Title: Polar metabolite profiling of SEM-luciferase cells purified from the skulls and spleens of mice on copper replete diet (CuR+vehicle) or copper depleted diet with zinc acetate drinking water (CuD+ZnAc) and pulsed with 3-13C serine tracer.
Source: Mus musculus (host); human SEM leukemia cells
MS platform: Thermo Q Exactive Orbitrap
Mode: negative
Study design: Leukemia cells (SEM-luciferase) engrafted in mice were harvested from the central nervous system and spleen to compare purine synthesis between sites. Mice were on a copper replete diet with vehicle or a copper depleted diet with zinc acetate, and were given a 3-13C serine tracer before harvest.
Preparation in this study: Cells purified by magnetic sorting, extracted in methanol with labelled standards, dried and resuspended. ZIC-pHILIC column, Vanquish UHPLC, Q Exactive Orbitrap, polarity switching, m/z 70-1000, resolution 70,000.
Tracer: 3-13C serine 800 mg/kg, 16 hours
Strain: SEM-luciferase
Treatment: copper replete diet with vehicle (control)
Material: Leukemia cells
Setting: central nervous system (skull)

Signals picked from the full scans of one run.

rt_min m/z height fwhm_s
0.06 98.949 3.8e5 9
0.38 125.900 3.4e5 11
0.53 125.900 3.5e5 11
0.55 350.872 1.4e5 92
0.57 114.936 3.2e5 20
0.59 334.897 2.5e5 95
0.63 125.900 3.0e5 8
0.67 128.036 3.5e6 58
0.69 107.037 2.0e5 8
0.75 125.900 2.7e5 12
0.85 184.968 3.0e5 95
0.85 400.870 1.8e5 94
0.86 148.052 1.7e5 11
1.00 140.979 3.3e5 94
1.04 122.968 1.1e6 102
1.04 166.958 4.1e5 106
1.06 125.900 2.8e5 13
1.06 183.000 1.6e5 22
1.18 188.940 6.1e5 90
1.18 114.936 3.2e5 7
1.18 294.905 2.5e5 95
1.20 162.961 1.4e6 93
1.22 125.900 2.7e5 12
1.23 135.945 3.7e6 51
1.25 366.988 1.4e5 75
1.27 351.013 3.0e5 83
1.29 228.013 2.7e5 8
1.29 269.040 2.5e5 8
1.37 194.940 1.4e5 27
1.39 178.935 1.7e5 77
1.49 132.057 8.2e5 6
1.49 107.037 6.0e5 6
1.49 121.052 3.9e5 6
1.49 148.052 3.7e5 6
1.49 154.948 2.7e5 27
1.49 133.052 2.3e5 6
1.49 118.041 1.9e5 7
1.49 123.057 1.8e5 54
1.51 228.932 7.4e5 94
1.51 163.063 4.2e5 6
1.51 157.052 2.7e5 7
1.51 232.925 2.0e5 28
1.51 182.932 1.8e5 81
1.51 171.961 1.4e5 84
1.55 125.900 2.7e5 19
1.55 145.984 1.7e5 78
1.55 134.974 1.6e5 64
1.55 206.951 1.5e5 79
1.57 204.914 5.0e5 82
1.62 106.041 3.3e6 5
1.62 132.057 1.7e6 5
1.62 107.037 1.3e6 6
1.62 171.068 8.7e5 5
1.62 109.041 8.0e5 72
1.62 187.063 3.8e5 5
1.62 173.083 3.4e5 5
1.62 105.046 2.7e5 10
1.62 124.052 2.2e5 20
1.62 173.046 2.1e5 8
1.62 82.041 1.7e5 6
1.62 92.026 1.6e5 6
1.64 153.997 4.0e6 50
1.64 297.884 1.7e5 21
1.66 175.025 2.9e6 158
1.66 834.534 9.3e5 13
1.66 769.509 4.9e5 10
1.66 797.540 4.4e5 8
1.66 745.507 3.8e5 8
1.66 821.539 3.2e5 14
1.66 824.550 2.8e5 13
1.66 808.519 2.6e5 6
1.66 226.997 2.6e5 14
1.66 474.258 2.2e5 9
1.66 295.886 2.2e5 82
1.66 908.541 2.2e5 6
1.66 843.526 2.1e5 9
1.66 913.586 2.0e5 9
1.66 185.119 1.4e5 75
1.68 747.523 2.5e6 14
1.68 788.551 2.4e6 18
1.68 883.541 2.0e6 13
1.68 786.536 1.5e6 12
1.68 462.258 1.4e6 13
1.68 810.535 1.3e6 15
1.68 773.540 8.8e5 14
1.68 461.251 8.1e5 13
1.68 775.556 7.7e5 13
1.68 812.549 7.3e5 12
1.68 865.510 6.1e5 9
1.68 857.526 5.8e5 14
1.68 771.525 5.6e5 10
1.68 838.567 5.3e5 14
1.68 819.524 5.1e5 9
1.68 867.523 4.6e5 10
1.68 332.175 3.4e5 16
1.68 795.524 3.3e5 9
1.68 465.306 3.0e5 12
1.68 869.538 2.9e5 8
1.68 909.554 2.4e5 13
1.68 881.525 2.1e5 8
1.68 98.398 2.1e5 6
1.68 845.540 2.0e5 7
1.68 841.510 1.7e5 6
1.70 132.057 1.2e6 8
1.70 473.284 8.6e5 36
1.70 861.557 8.5e5 9
1.70 484.307 8.3e5 11
1.70 163.063 7.8e5 7
1.70 760.520 5.6e5 10
1.70 911.572 3.3e5 12
1.70 723.522 3.1e5 30
1.70 132.930 2.6e5 21
1.70 167.018 2.1e5 48
1.70 905.522 1.5e5 5
1.72 654.306 1.4e6 11
1.72 750.551 1.2e6 56
1.72 337.313 5.8e5 17
1.72 463.265 5.4e5 10
1.72 765.533 4.7e5 61
1.72 740.528 4.3e5 38
1.72 859.540 4.0e5 15
1.72 626.275 3.7e5 9
1.72 907.538 3.6e5 9
1.72 837.555 3.2e5 12
1.72 746.513 2.9e5 10
1.72 449.251 2.4e5 7
1.74 309.281 1.6e6 17
1.74 766.547 1.4e6 38
1.74 384.058 8.9e5 13
1.74 421.228 5.2e5 17
1.74 91.030 3.5e5 50
1.74 305.250 3.4e5 16
1.74 381.245 3.1e5 13
1.74 299.150 3.0e5 43
1.74 784.519 2.6e5 13
1.74 326.271 2.4e5 10
1.74 337.207 2.1e5 8
1.76 106.041 2.7e6 5
1.76 328.287 7.2e5 15
1.76 327.234 7.1e5 21
1.76 310.284 6.0e5 14
1.76 284.260 5.7e5 17
1.76 148.052 4.9e5 10
1.76 896.607 4.6e5 37
1.76 282.281 4.6e5 13
1.76 482.758 4.6e5 7
1.76 363.979 4.5e5 24
1.76 118.041 4.4e5 15
1.76 794.554 4.4e5 34
1.76 311.297 3.5e5 15
1.76 945.360 3.4e5 13
1.76 120.057 2.9e5 7
1.76 312.974 2.8e5 5
1.76 365.344 2.5e5 9
1.76 154.996 2.3e5 5
1.76 353.201 2.2e5 7
1.76 874.621 2.1e5 7
1.78 846.594 3.4e6 72
1.78 269.249 8.5e5 20
1.78 369.981 8.2e5 11
1.78 303.234 6.2e5 14
1.78 816.544 5.3e5 33
1.78 828.581 4.8e5 20
1.78 331.265 4.7e5 16
1.78 507.983 4.4e5 18
1.78 157.087 3.1e5 35
1.78 321.002 2.8e5 9
1.78 434.239 2.8e5 5
1.78 890.560 2.5e5 6
1.78 295.138 2.3e5 16
1.78 394.272 1.9e5 10
1.80 844.578 2.2e6 60
1.80 265.149 2.1e6 17
1.80 279.234 1.3e6 17
1.80 268.984 5.7e5 14
1.80 299.260 4.5e5 21
1.80 210.024 3.0e5 15
1.80 826.564 2.9e5 9
1.80 277.991 2.8e5 7
1.80 220.147 2.7e5 8
1.80 341.208 2.0e5 48
1.82 842.563 2.5e6 60
1.82 821.580 2.4e6 64
1.82 870.593 2.2e6 64
1.82 763.567 2.2e6 22
1.82 253.218 1.5e6 22
1.82 423.022 1.4e6 24
1.82 241.218 9.8e5 18
1.82 866.562 9.4e5 24
1.82 570.129 8.7e5 21
1.82 279.161 8.4e5 19
1.82 337.014 5.8e5 17
1.82 854.599 5.7e5 8
1.82 179.018 5.4e5 14
1.82 311.224 4.3e5 25
1.82 352.287 4.3e5 11
1.82 307.265 4.2e5 17
1.82 673.486 3.6e5 15
1.82 101.036 3.6e5 48
1.82 474.287 3.4e5 14
1.82 768.555 3.0e5 18
1.82 353.976 2.9e5 11
1.82 150.015 2.6e5 5
1.84 297.154 4.0e6 133
1.84 351.980 2.7e6 19
1.84 554.134 2.1e6 18
1.84 310.175 1.8e6 16
1.84 485.993 1.8e6 25
1.84 819.564 1.4e6 37
1.84 260.993 1.3e6 19
1.84 423.036 8.3e5 19
1.84 722.518 7.1e5 42
1.84 183.013 5.7e5 109
1.84 765.575 5.7e5 13
1.84 290.991 4.7e5 25
1.84 583.335 4.7e5 13
1.84 313.239 4.7e5 23
1.84 392.029 4.1e5 24
1.84 856.613 3.8e5 18
1.84 182.029 3.7e5 15
1.84 715.417 3.4e5 11
1.84 94.113 2.9e5 14
1.84 152.985 2.6e5 15
1.84 337.185 2.1e5 16
1.85 307.990 2.6e6 23
1.85 422.968 2.5e6 17
1.85 308.982 1.8e6 17
1.85 378.982 1.7e6 21
1.85 447.136 1.1e6 15
1.85 226.007 8.1e5 24
1.85 154.996 6.7e5 8
1.85 382.999 5.7e5 25
1.85 312.292 5.6e5 23
1.85 227.017 5.3e5 17
1.85 336.013 4.8e5 13
1.85 193.160 4.6e5 19
1.85 334.002 4.6e5 21
1.85 539.308 4.5e5 15
1.85 241.073 4.3e5 14
1.85 352.323 4.3e5 74
1.85 277.976 2.7e5 8
1.85 229.987 2.5e5 21
1.87 180.013 1.7e6 23
1.87 574.133 1.0e6 18
1.87 764.529 1.0e6 39
1.87 737.153 9.9e5 14
1.87 213.187 7.2e5 23
1.87 314.952 6.4e5 23
1.87 283.192 5.5e5 37
1.87 338.108 5.3e5 7
1.87 422.765 5.1e5 18
1.87 482.256 4.9e5 22
1.87 378.812 4.4e5 11
1.87 894.591 4.4e5 60
1.87 215.166 4.2e5 17
1.87 291.161 3.7e5 17
1.87 267.161 3.6e5 13
1.87 699.501 3.5e5 22
1.87 494.166 3.5e5 16
1.87 840.545 3.2e5 32
1.87 94.114 3.1e5 11
1.87 802.566 2.9e5 17
1.89 820.577 4.3e6 75
1.89 818.561 2.6e6 61
1.89 792.546 2.4e6 59
1.89 352.972 1.9e6 19
1.89 251.097 1.9e6 17
1.89 199.171 1.9e6 28
1.89 798.255 1.4e6 16
1.89 248.081 1.2e6 21
1.89 239.130 1.2e6 20
1.89 212.003 1.2e6 24
1.89 297.244 1.0e6 28
1.89 185.969 8.3e5 29
1.89 168.967 7.5e5 14
1.89 236.106 6.1e5 26
1.89 94.754 5.3e5 17
1.89 627.363 5.1e5 9
1.89 295.156 4.5e5 8
1.89 717.184 4.3e5 9
1.89 341.062 4.2e5 16
1.89 423.230 4.0e5 18
1.89 255.197 3.7e5 15
1.89 551.956 3.6e5 13
1.89 214.001 3.5e5 25
1.89 353.217 3.3e5 11
1.89 170.996 2.4e5 10
1.91 364.988 4.0e6 21
1.91 408.982 3.1e6 21
1.91 868.578 2.3e6 26
1.91 276.988 2.0e6 16
1.91 275.980 1.9e6 21
1.91 391.026 1.8e6 21
1.91 420.035 1.5e6 16
1.91 843.566 1.5e6 34
1.91 416.949 1.2e6 17
1.91 845.582 1.2e6 29
1.91 764.570 1.1e6 16
1.91 348.039 1.1e6 17
1.91 224.003 1.0e6 23
1.91 277.182 9.8e5 21
1.91 259.985 8.9e5 24
1.91 327.181 8.1e5 99
1.91 426.989 8.0e5 15
1.91 227.166 7.9e5 18
1.91 822.583 7.9e5 21
1.91 742.543 7.9e5 64
1.91 298.157 7.4e5 88
1.91 456.941 7.3e5 17
1.91 394.008 7.1e5 21
1.91 751.554 7.0e5 10
1.91 105.751 6.5e5 18
1.91 849.611 6.4e5 39
1.91 243.197 6.0e5 14
1.91 221.155 6.0e5 40
1.91 305.019 4.9e5 18
1.91 892.576 4.5e5 39
1.91 495.283 4.5e5 17
1.91 367.266 4.4e5 16
1.91 671.390 4.2e5 10
1.91 738.512 4.1e5 25
1.91 522.954 4.0e5 7
1.91 225.011 4.0e5 14
1.91 815.033 3.7e5 15
1.91 108.021 3.7e5 21
1.91 254.014 3.6e5 16
1.91 273.479 3.5e5 8
1.91 311.151 3.4e5 20
1.91 536.506 3.0e5 16
1.93 265.029 3.0e6 24
1.93 506.980 2.2e6 23
1.93 269.213 1.4e6 30
1.93 393.023 1.1e6 15
1.93 249.150 1.0e6 16
1.93 271.229 8.5e5 26
1.93 349.978 8.1e5 13
1.93 388.062 7.0e5 17
1.93 185.155 6.9e5 28
1.93 458.971 6.8e5 14
1.93 241.182 6.7e5 15
1.93 285.208 6.4e5 29
1.93 352.982 6.4e5 17
1.93 556.168 6.3e5 13
1.93 223.135 5.9e5 25
1.93 277.145 5.7e5 24
1.93 585.363 5.1e5 25
1.93 354.103 4.1e5 17
1.93 215.129 3.9e5 28
1.93 790.530 3.9e5 13
1.93 486.997 3.9e5 22
1.93 404.118 3.8e5 11
1.93 291.125 3.7e5 14
1.93 239.060 3.5e5 18
1.93 639.902 3.5e5 11
1.93 319.229 3.4e5 16
1.93 91.717 3.2e5 22
1.93 164.018 3.0e5 11
1.93 299.187 2.8e5 8
1.93 247.171 2.6e5 11
1.93 225.187 2.5e5 13
1.95 793.549 1.1e6 56
1.95 799.256 7.8e5 17
1.95 503.975 5.5e5 14
1.95 369.075 5.0e5 22
1.95 682.017 4.9e5 7
1.95 335.224 4.5e5 13
1.95 378.808 3.8e5 15
1.95 761.551 3.7e5 22
1.95 356.119 3.6e5 9
1.95 351.005 3.5e5 16
1.95 255.161 3.1e5 25
1.95 116.960 3.0e5 45
1.95 423.225 2.6e5 13
1.95 108.004 2.4e5 10
1.97 289.981 2.4e6 22
1.97 210.041 1.6e6 21
1.97 270.208 8.7e5 18
1.97 209.155 6.0e5 23
1.97 325.167 5.4e5 23
1.97 332.976 4.7e5 10
1.97 251.483 4.7e5 11
1.97 257.990 4.7e5 33
1.97 321.210 3.9e5 25
1.97 166.015 3.9e5 8
1.97 285.135 3.8e5 16
1.97 451.257 3.8e5 8
1.97 477.308 3.7e5 9
1.97 332.985 3.2e5 11
1.99 269.140 9.4e5 22
1.99 213.150 7.5e5 17
1.99 480.311 6.6e5 15
1.99 81.046 5.9e5 108
1.99 233.155 5.7e5 20
1.99 498.291 4.8e5 11
1.99 240.034 4.6e5 20
1.99 557.332 4.1e5 16
1.99 229.181 3.1e5 14
2.01 171.140 3.6e6 20
2.01 584.360 1.6e6 24
2.01 274.003 1.6e6 22
